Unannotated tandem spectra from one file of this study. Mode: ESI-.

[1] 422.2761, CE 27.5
# tall [> 40 %]
61.988
# short [≤ 10 %]
359.281

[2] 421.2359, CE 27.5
# tall [> 40 %]
163.113, 339.233
# short [≤ 10 %]
164.116, 340.236

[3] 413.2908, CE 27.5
# tall [> 40 %]
59.014

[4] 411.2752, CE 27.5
# tall [> 40 %]
59.014
# short [≤ 10 %]
71.312

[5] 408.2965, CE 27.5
# tall [> 40 %]
61.988
# short [≤ 10 %]
59.014

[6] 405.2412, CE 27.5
# tall [> 40 %]
59.014, 61.988
# medium [10–40 %]
96.960, 146.128, 149.143

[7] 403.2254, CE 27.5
# tall [> 40 %]
59.014, 108.943, 127.040, 241.072
# medium [10–40 %]
61.988, 85.967, 92.032, 101.025, 112.095, 189.806

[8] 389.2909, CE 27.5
# tall [> 40 %]
59.014

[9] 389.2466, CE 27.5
# tall [> 40 %]
80.965, 197.117, 225.007, 237.222, 255.233
# medium [10–40 %]
59.014, 94.981, 108.084, 179.109

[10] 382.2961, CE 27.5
# tall [> 40 %]
59.014
# short [≤ 10 %]
69.568

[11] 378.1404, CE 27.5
# tall [> 40 %]
61.988
# medium [10–40 %]
315.145
# short [≤ 10 %]
152.996, 197.118

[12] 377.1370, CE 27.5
# tall [> 40 %]
209.118
# short [≤ 10 %]
59.014, 78.959, 110.985, 133.029, 161.025, 185.022, 210.122, 377.136

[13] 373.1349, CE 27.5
# tall [> 40 %]
191.056
# short [≤ 10 %]
85.029, 93.034, 127.040, 192.059

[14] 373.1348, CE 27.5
# tall [> 40 %]
191.056
# short [≤ 10 %]
85.030, 93.035, 192.059

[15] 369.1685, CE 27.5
# tall [> 40 %]
59.014, 69.035, 93.034, 137.025, 173.045, 191.055, 348.929

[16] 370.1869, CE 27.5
# tall [> 40 %]
61.988
# short [≤ 10 %]
121.030

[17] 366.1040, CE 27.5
# tall [> 40 %]
61.988
# short [≤ 10 %]
59.014

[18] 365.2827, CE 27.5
# tall [> 40 %]
59.014, 283.265
# medium [10–40 %]
63.077, 182.861

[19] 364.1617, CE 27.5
# tall [> 40 %]
61.988

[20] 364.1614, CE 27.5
# tall [> 40 %]
61.988
# short [≤ 10 %]
69.360

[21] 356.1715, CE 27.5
# tall [> 40 %]
61.988

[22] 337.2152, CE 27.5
# tall [> 40 %]
59.014
# medium [10–40 %]
68.995, 110.866, 112.986, 184.096, 241.113, 284.983

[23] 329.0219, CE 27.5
# tall [> 40 %]
159.015, 187.010
# medium [10–40 %]
59.014, 201.025
# short [≤ 10 %]
117.005, 143.020, 160.016, 168.999, 188.006, 329.022

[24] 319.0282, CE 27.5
# tall [> 40 %]
68.996, 112.986
# short [≤ 10 %]
176.981

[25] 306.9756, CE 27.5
# tall [> 40 %]
61.988, 164.964
# medium [10–40 %]
206.974, 306.974
# short [≤ 10 %]
59.014, 162.992, 163.987, 165.965

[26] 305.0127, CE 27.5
# tall [> 40 %]
68.996, 112.986

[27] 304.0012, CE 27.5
# tall [> 40 %]
61.988
# medium [10–40 %]
161.989, 304.000
# short [≤ 10 %]
59.014, 160.016, 161.012, 204.000

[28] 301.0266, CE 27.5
# tall [> 40 %]
59.014, 159.015, 301.026
# medium [10–40 %]
115.025, 201.026
# short [≤ 10 %]
117.004, 156.931, 157.036, 160.016, 202.028, 259.017

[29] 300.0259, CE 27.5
# tall [> 40 %]
271.025, 300.027
# medium [10–40 %]
243.030, 255.030
# short [≤ 10 %]
65.003, 107.014, 108.022, 109.030, 121.030, 148.017, 151.004, 163.004, 164.012, 178.999, 199.040, 211.039, 215.035, 226.027, 227.035, 254.022, 256.035, 272.029

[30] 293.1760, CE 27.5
# tall [> 40 %]
220.147, 221.155, 236.105
# medium [10–40 %]
293.176
# short [≤ 10 %]
71.014, 177.092, 192.115, 205.123, 222.158, 237.109

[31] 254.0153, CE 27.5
# tall [> 40 %]
61.988
# short [≤ 10 %]
59.014

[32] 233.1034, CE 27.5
# tall [> 40 %]
149.010, 217.072, 233.103
# medium [10–40 %]
59.014
# short [≤ 10 %]
74.991, 93.035, 134.994, 159.085, 161.064, 173.046, 218.073

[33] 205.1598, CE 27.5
# tall [> 40 %]
205.160
# short [≤ 10 %]
59.014, 189.129

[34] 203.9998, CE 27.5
# tall [> 40 %]
61.988
# medium [10–40 %]
59.014
# short [≤ 10 %]
60.017

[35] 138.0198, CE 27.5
# tall [> 40 %]
108.022, 138.020
# short [≤ 10 %]
109.025

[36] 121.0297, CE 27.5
# tall [> 40 %]
121.030
# medium [10–40 %]
69.432
# short [≤ 10 %]
60.671, 69.437, 74.547, 91.837, 92.343, 93.035

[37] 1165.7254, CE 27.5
# tall [> 40 %]
489.359
# medium [10–40 %]
397.135
# short [≤ 10 %]
101.024, 277.217, 415.146, 490.362, 675.360

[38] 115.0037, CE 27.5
# tall [> 40 %]
71.014
# medium [10–40 %]
69.476, 115.003
# short [≤ 10 %]
51.557, 69.479, 72.539, 81.393, 86.138, 106.378

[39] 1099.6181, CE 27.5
# tall [> 40 %]
277.217, 445.236
# short [≤ 10 %]
78.959, 110.985, 185.022, 278.221, 446.239

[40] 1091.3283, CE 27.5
# tall [> 40 %]
300.027, 609.146
# medium [10–40 %]
255.030, 271.025, 301.035
# short [≤ 10 %]
151.004, 178.999, 191.056, 243.030, 272.030, 449.144, 610.149

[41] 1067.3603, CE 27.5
# tall [> 40 %]
284.032, 593.151
# medium [10–40 %]
227.035, 255.030, 285.040
# short [≤ 10 %]
151.004, 229.051, 256.036, 257.045, 594.154

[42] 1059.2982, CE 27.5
# tall [> 40 %]
300.028, 609.146
# medium [10–40 %]
255.030, 271.025, 301.035
# short [≤ 10 %]
151.004, 178.999, 191.056, 243.030, 610.149

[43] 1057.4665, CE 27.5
# tall [> 40 %]
145.030, 177.056, 205.051
# medium [10–40 %]
119.050
# short [≤ 10 %]
117.035, 161.025, 162.032, 191.056

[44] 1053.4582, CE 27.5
# tall [> 40 %]
96.960
# short [≤ 10 %]
79.957

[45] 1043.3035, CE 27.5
# tall [> 40 %]
191.056
# medium [10–40 %]
187.077, 257.082, 285.040, 449.145, 593.151
# short [≤ 10 %]
85.030, 93.035, 127.040, 215.071, 227.035, 255.030, 284.033

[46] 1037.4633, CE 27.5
# tall [> 40 %]
96.960
# short [≤ 10 %]
79.957

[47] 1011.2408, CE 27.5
# tall [> 40 %]
255.030, 284.033, 447.093
# medium [10–40 %]
207.030, 227.035, 285.040
# short [≤ 10 %]
93.035, 107.050, 119.050, 135.045, 137.024, 160.017, 163.040, 175.040, 191.056, 193.051, 256.036, 448.096, 519.150, 563.140

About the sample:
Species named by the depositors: Gardenia jasminoides
Acquired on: Q Exactive
Data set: Reference metabolome of Gardenia jasminoides, several tissues, redundant spectra removed
